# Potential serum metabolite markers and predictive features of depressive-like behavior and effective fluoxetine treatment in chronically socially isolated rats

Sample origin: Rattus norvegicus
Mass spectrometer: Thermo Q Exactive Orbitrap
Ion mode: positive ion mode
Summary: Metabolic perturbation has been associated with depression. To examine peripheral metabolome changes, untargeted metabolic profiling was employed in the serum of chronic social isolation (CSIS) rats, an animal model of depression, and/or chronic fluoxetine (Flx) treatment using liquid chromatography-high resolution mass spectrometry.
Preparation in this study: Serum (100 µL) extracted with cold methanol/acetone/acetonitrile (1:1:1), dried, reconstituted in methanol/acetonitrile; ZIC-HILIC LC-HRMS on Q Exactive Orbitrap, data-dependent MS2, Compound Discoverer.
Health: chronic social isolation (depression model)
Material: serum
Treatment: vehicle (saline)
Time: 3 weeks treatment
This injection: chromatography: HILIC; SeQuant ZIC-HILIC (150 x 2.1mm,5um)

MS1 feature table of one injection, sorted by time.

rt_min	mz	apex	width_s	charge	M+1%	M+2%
19.65	114.066	5.3e5	59	-	-	-
19.65	95.057	4.1e4	33	-	-	-
19.65	75.063	2.8e4	369	-	-	-
19.65	354.335	1.9e4	59	-	-	-
19.70	113.084	4.7e5	13	-	-	-
19.70	112.083	2.8e5	13	-	-	-
19.70	96.063	2.4e5	23	-	-	-
19.70	215.035	2.3e5	20	-	-	-
19.70	112.092	9.3e4	13	-	-	-
19.70	68.050	5.1e4	23	-	-	-
19.70	83.069	4.9e4	43	-	-	-
19.70	112.075	4.1e4	76	-	-	-
19.70	83.050	3.0e4	59	-	-	-
19.70	174.008	2.8e4	16	-	-	-
19.70	82.945	2.8e4	118	-	-	-
19.70	149.059	1.7e4	20	-	-	-
19.70	208.133	1.7e4	46	-	-	-
19.76	132.102	9.1e5	33	-	-	-
19.76	136.087	2.2e5	16	-	-	-
19.76	285.087	1.9e5	16	-	-	-
19.76	217.033	1.1e5	20	-	-	-
19.76	134.069	7.8e4	16	-	-	-
19.76	158.096	7.7e4	773	-	-	-
19.76	172.152	4.8e4	595	-	-	-
19.76	96.057	4.0e4	23	-	-	-
19.76	230.211	4.0e4	270	-	-	-
19.76	238.080	2.7e4	23	-	-	-
19.76	122.060	2.5e4	297	-	-	-
19.76	269.210	2.4e4	218	-	-	-
19.76	193.143	2.1e4	165	-	-	-
19.76	286.237	2.0e4	141	-	-	-
19.76	174.112	2.0e4	198	-	-	-
19.81	188.175	9.0e5	16	1	9	-
19.81	84.057	4.5e5	115	-	-	-
19.81	391.283	5.8e4	552	-	-	-
19.81	209.138	4.8e4	760	-	-	-
19.81	83.041	3.8e4	76	-	-	-
19.81	105.070	2.7e4	435	-	-	-
19.81	85.076	2.0e4	43	-	-	-
19.81	184.144	1.8e4	53	-	-	-
